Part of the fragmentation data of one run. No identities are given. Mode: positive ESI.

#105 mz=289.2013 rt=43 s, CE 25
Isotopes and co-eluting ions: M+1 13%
106.8713	29
171.0137	37
202.0777	100
213.8240	32
240.9562	32
255.9319	32
265.7997	27
270.8405	32

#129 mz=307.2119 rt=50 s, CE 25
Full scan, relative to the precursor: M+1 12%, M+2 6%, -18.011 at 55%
150.9299	4
153.0035	29
155.0191	18
171.0140	100
172.0133	7
202.0777	9
221.1024	21
223.1181	10
239.1130	43
289.2016	19
307.2118	32

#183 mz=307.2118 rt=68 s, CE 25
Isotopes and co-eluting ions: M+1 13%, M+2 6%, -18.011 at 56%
155.0190	16
171.0139	100
172.0138	7
202.0777	7
223.1178	11
239.1128	43
240.1140	7
307.2117	43

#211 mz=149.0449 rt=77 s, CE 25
65.0388	6
84.9597	30
87.0442	4
88.9526	12
88.9904	15
91.0574	5
97.0078	6
102.0218	38
102.9704	9
103.0248	5
103.0389	4
105.0033	5
107.0008	67
107.9505	8
107.9701	4
120.0323	33
120.0807	5
121.0285	15
125.0113	25
125.9610	11
130.0168	100
131.0196	6
131.0493	5

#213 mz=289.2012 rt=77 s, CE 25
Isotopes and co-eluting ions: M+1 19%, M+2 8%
68.9468	31
79.1090	30
137.0556	33
150.9235	27
150.9325	36
171.0136	54
197.8477	30
202.0777	100
218.1730	31
248.9007	31

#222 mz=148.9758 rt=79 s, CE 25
84.9597	29
88.9526	8
88.9902	12
102.0218	36
102.9703	9
107.0008	61
120.0323	29
121.0282	6
125.0113	20
130.0168	100
131.0199	5
148.9766	6

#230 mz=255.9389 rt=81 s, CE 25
56.9232	5
69.0178	6
94.0217	6
165.0697	19
167.0730	6
182.0963	100
194.9440	12
202.0777	17
208.0222	6
210.0913	34
228.1019	68
233.0321	6
250.9347	14
252.8437	6

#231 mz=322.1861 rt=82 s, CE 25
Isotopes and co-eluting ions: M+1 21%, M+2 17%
143.0553	16
187.0452	100
202.0777	47
205.0556	60
286.9585	15
299.1713	37
303.2875	14
317.1816	41
322.1874	26

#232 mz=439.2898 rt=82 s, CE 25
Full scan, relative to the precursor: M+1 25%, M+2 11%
69.0448	6
106.1403	6
145.9209	7
150.9334	7
150.9449	5
176.2265	6
187.0450	28
202.0777	20
205.0556	20
205.9228	7
215.0401	100
216.0414	9
233.0507	51
239.1500	5
243.0072	6
256.9309	8
327.1653	40
328.1677	9
336.8293	6
345.1762	10
369.4076	7
370.9115	16
388.9221	17
408.8923	7
439.2911	42

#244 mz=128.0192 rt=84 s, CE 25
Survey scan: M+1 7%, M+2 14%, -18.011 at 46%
55.0543	5
84.0808	86
87.9935	12
88.9903	21
100.0243	5
101.0251	26
102.0219	51
105.0033	13
106.0040	53
107.0008	100
118.0348	5
119.0356	21
120.0323	44
124.0146	18
125.0113	35

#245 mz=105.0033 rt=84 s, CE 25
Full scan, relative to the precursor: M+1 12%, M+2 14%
68.9822	3
86.9927	31
105.0032	100

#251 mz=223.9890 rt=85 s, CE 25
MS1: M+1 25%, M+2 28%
66.8807	25
73.0285	30
97.9780	31
113.9635	41
119.9328	24
128.1541	23
168.0620	28
170.0772	69
190.9886	60
192.7822	21
196.0569	45
198.9832	24
202.0777	71
218.9837	100

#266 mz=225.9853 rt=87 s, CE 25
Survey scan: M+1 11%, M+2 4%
90.9767	84
90.9910	32
95.9595	32
105.0336	44
179.0493	37
202.0777	100

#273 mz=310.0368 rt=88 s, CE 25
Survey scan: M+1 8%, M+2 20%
59.0493	14
94.1235	7
123.0789	14
124.0870	15
150.9326	13
152.0662	9
173.0108	18
202.0777	25
236.0366	10
240.9529	19
258.9634	23
259.9648	11
274.0161	9
282.0418	12
286.9577	16
292.0266	14
310.0371	100

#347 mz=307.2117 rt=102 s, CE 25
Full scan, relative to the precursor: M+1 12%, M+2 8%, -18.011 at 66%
155.0190	16
171.0139	100
172.0141	7
202.0777	7
223.1178	9
239.1129	43
307.2119	42

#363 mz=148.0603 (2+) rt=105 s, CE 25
81.0335	11
84.0444	11
85.0478	20
94.0413	7
95.0491	53
103.0583	8
110.0600	5
120.0443	14
125.0054	100
126.0089	7
127.0212	5
127.5515	13
131.0533	8
150.0772	5
160.0539	5
170.0634	12

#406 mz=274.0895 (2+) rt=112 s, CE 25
73.0285	38
81.7667	16
111.0442	14
129.0545	43
138.0341	33
143.0190	25
147.0396	16
148.0602	34
150.9360	16
156.0360	16
173.5491	16
174.0449	45
175.0526	31
175.5540	14
183.0421	24
183.0503	61
184.0581	71
184.5590	33
192.0468	100
192.0554	81
192.5567	19
193.0539	16
202.0777	39
203.0402	21
233.0505	57
251.0618	45
257.1383	14
279.0167	21

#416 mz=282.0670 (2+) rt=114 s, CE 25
80.1832	15
129.0545	39
132.9582	18
138.0342	17
150.9326	16
155.0280	25
173.5457	23
174.0449	16
174.9687	90
176.9690	23
183.0504	21
186.9687	20
191.0277	27
191.0394	18
192.0286	21
192.0551	52
198.9694	17
200.0443	75
200.9848	29
202.0777	41
216.9795	19
221.0109	15
234.9904	69
237.0056	17
253.0005	21
265.0008	100
279.0162	46
307.5614	14

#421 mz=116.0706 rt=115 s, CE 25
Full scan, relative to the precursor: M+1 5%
70.0652	100
116.0705	31

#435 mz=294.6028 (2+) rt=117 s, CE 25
84.3139	24
102.0546	38
126.0548	36
131.2229	22
143.0185	32
150.9363	30
155.5416	27
163.1215	27
173.5455	23
174.9688	48
184.0450	41
202.0777	74
203.5633	56
212.5688	100
213.0691	30
220.5571	40
233.3761	24
234.9889	28
247.0667	36
249.5278	24
255.1225	22
265.1223	23
301.1523	25
485.5286	26
486.6490	25

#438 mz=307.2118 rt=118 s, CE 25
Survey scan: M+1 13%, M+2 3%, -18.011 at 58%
137.0085	5
153.0034	32
154.0028	4
155.0189	15
171.0139	100
172.0135	8
202.0777	9
221.1024	20
222.1036	4
223.1180	9
239.1128	39
289.2015	21
307.2118	55

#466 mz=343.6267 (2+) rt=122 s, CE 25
110.0713	24
126.0550	53
138.0550	34
138.1521	20
144.0655	20
147.9511	20
150.9315	20
150.9381	26
163.0751	26
173.5462	25
184.0454	78
185.0609	36
198.0092	23
202.0777	55
204.0867	100
222.0978	19
225.0723	53
226.0407	37
227.0480	71
233.0825	52
234.0811	20
246.4655	17
259.8416	21
267.4095	19
419.8918	18
560.1953	20
606.8730	19
650.1838	20

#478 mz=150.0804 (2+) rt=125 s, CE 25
61.9988	12
63.0066	9
78.0201	25
81.0337	5
85.0399	9
89.0600	6
94.0414	100
95.0448	21
95.0488	6
100.0243	12
105.0033	14
106.0487	10
107.0490	5
124.0760	7
127.0014	19
128.0193	23
128.5494	58
128.5546	8
129.0510	14
134.0601	23
135.0281	5
144.0588	15
146.0547	60
152.0165	17
152.0566	98
153.0407	25
155.0325	5
202.0777	9

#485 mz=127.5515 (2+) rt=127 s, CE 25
60.0029	15
66.0464	10
77.0221	10
81.0335	7
85.0396	10
94.0412	100
95.0447	7
113.0167	7
125.0055	10
144.0588	49

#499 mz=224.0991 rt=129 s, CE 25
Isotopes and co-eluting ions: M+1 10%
94.9369	36
97.0759	47
105.0336	48
111.1147	31
113.9636	50
121.0761	40
127.0584	32
135.0916	67
139.0581	94
148.0752	99
150.9328	32
150.9676	35
154.0562	38
155.1467	33
167.0638	67
177.1020	96
177.9554	40
181.0791	100
191.1173	86
192.0476	76
193.0553	45
202.0777	81
224.0973	84

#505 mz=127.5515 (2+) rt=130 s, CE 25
60.0029	13
66.0465	9
77.0221	9
81.0335	7
82.0652	7
85.0396	9
86.0601	8
94.0413	100
95.0447	7
105.0033	4
113.0168	6
125.0055	9
144.0589	44

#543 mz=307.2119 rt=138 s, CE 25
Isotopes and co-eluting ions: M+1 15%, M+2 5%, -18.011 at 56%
137.0084	6
147.0397	5
150.9294	5
150.9358	6
153.0033	30
155.0191	17
156.1682	5
171.0138	100
172.0134	8
202.0777	14
215.1770	4
221.1023	21
223.1180	11
239.1130	46
240.1146	5
289.2017	22
290.2021	5
307.2121	39

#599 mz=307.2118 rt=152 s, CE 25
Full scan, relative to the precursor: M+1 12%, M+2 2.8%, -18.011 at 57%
150.9335	4
153.0035	26
155.0191	26
171.0139	100
172.0131	4
202.0777	9
221.1024	20
223.1180	12
239.1131	35
240.1150	5
289.2017	21
307.2118	47

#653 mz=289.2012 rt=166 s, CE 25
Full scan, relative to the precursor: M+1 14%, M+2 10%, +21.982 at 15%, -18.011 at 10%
171.0137	38
202.0777	100
227.2010	36

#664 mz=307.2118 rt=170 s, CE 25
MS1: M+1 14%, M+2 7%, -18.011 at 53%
137.0087	5
153.0034	34
155.0192	19
171.0139	100
172.0134	6
202.0777	8
221.1023	21
223.1177	12
239.1129	38
289.2014	18
307.2118	48

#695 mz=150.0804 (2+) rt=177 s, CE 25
60.0029	14
61.0107	19
77.0221	29
81.0335	5
85.0396	11
87.0263	5
92.5432	5
94.0413	100
95.0447	7
95.0491	6
102.0549	11
104.0528	45
112.0304	6
124.0756	6
125.0055	26
127.5514	73
128.0532	11
133.0317	37
144.0588	60
153.0368	6
160.0539	7

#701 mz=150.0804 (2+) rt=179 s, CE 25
60.0029	12
61.0107	13
66.0464	4
77.0221	30
81.0335	5
85.0396	13
94.0413	100
95.0447	8
95.0491	6
102.0549	6
104.0528	26
112.0304	6
124.0757	6
125.0055	23
127.5515	60
128.0531	9
128.5494	6
133.0317	22
144.0589	59
150.0773	4
160.0539	7
163.0502	4

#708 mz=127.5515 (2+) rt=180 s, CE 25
60.0029	16
66.0465	9
77.0222	8
81.0336	10
81.0700	6
82.0651	12
85.0397	11
86.0601	12
94.0413	100
95.0447	7
100.0756	5
109.0284	12
113.0169	6
125.0054	8
144.0588	41

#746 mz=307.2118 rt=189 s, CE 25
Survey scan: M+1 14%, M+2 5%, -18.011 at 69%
155.0191	16
171.0140	100
172.0137	8
202.0777	6
223.1181	8
239.1130	43
240.1142	5
307.2119	53

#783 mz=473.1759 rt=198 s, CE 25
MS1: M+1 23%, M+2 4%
136.0757	24
165.0547	36
182.0812	100
183.0846	6

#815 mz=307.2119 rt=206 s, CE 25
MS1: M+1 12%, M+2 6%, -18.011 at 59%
155.0190	16
171.0139	100
172.0139	7
202.0777	6
223.1179	8
239.1128	42
240.1129	5
307.2119	45

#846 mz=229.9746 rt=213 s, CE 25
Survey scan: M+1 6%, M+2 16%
68.0501	28
86.0548	32
99.0140	26
99.0447	29
100.0756	61
155.9743	54
173.9845	52
201.9799	88
202.0777	100
218.9888	31
219.9898	32

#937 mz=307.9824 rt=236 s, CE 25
145.9659	8
155.0191	14
162.9690	5
171.0139	100
172.0136	13
190.9637	29
202.0777	5
207.9663	12
223.1179	11
239.1128	43
240.1140	12
272.9696	7
290.9796	17

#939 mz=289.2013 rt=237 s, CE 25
57.0700	30
95.0830	29
139.0049	42
142.1224	49
150.9245	34
150.9345	26
150.9468	29
165.0262	29
171.0143	63
188.9682	49
202.0777	100
219.7864	34

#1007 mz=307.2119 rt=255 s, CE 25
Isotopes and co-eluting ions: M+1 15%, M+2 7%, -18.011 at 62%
137.0084	4
145.9657	7
150.9321	4
150.9383	5
153.0034	31
155.0191	19
171.0139	100
172.0137	5
202.0777	8
207.9662	10
221.1024	22
222.1036	4
223.1178	14
239.1129	40
240.1152	5
289.2014	24
290.2031	6
307.2117	43

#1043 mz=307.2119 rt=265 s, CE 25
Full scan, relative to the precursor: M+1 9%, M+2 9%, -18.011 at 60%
145.9662	5
153.0035	30
155.0192	24
171.0140	100
172.0135	6
202.0777	8
221.1024	21
223.1180	13
239.1129	38
289.2017	17
307.2117	39

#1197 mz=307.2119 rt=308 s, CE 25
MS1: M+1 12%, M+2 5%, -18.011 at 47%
155.0191	13
171.0139	100
172.0138	5
202.0777	6
223.1179	6
239.1128	48
240.1137	6
307.2119	45

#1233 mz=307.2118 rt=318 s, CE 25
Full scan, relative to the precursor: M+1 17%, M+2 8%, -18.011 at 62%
153.0034	26
155.0190	19
171.0139	100
172.0137	8
202.0777	7
221.1025	17
223.1180	15
239.1130	36
289.2018	15
307.2121	33

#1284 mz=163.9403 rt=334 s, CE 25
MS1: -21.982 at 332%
55.9344	49
57.0700	33
66.0038	38
80.0928	29
85.8942	29
89.0598	51
90.9478	86
105.0336	62
112.9673	26
118.9672	80
119.9751	80
127.0185	98
129.0154	100
136.9533	36

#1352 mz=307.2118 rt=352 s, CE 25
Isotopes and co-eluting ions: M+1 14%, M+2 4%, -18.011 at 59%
155.0190	17
171.0139	100
172.0136	5
202.0777	5
223.1183	7
239.1130	51
240.1134	5
307.2120	49

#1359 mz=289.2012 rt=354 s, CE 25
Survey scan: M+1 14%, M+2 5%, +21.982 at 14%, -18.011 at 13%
57.0700	42
85.8832	31
171.0141	52
202.0777	100
218.1485	31

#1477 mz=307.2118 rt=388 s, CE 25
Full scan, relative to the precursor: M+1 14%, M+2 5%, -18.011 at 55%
155.0191	16
171.0139	100
172.0137	5
202.0777	6
223.1183	10
239.1128	46
240.1159	4
307.2118	46

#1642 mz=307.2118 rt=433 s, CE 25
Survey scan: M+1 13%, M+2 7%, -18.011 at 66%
137.0084	5
153.0035	28
155.0191	21
171.0140	100
172.0134	6
202.0777	8
221.1025	19
223.1179	12
239.1130	36
240.1137	5
289.2014	16
307.2119	44

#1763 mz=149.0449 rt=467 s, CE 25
65.0386	40
90.9478	35
97.0076	67
103.0389	43
105.0334	39
107.9504	69
121.0280	100
121.0395	41
125.0316	27
125.9608	52
130.9664	80

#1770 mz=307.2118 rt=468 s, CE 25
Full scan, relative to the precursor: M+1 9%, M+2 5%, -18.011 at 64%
150.9424	5
153.0032	28
155.0190	21
171.0139	100
172.0134	8
202.0777	9
221.1026	20
223.1177	11
239.1127	43
289.2013	18
307.2118	42

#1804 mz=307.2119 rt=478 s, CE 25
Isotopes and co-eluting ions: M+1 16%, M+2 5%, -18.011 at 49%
153.0033	31
155.0190	21
171.0139	100
172.0139	6
202.0777	9
221.1025	19
223.1181	9
239.1128	34
289.2014	16
307.2117	34

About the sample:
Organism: Homo sapiens
Mass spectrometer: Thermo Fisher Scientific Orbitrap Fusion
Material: infant stool
Clinical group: maternal vitamin D sufficient (25-D >45 ng/mL)
Extract: methanol
Run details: chromatography: Reversed phase; Phenomenex Luna C18 (100 mm x 1 mm, 3-micron, 100 angstrom Pore); sample source: Infant Stool MS Ionization; vitamin d status: High
Data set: Maternal Vitamin D Status Influences Neuroactive Metabolites in Breast Milk and Shapes the Infant Gut Metabolome
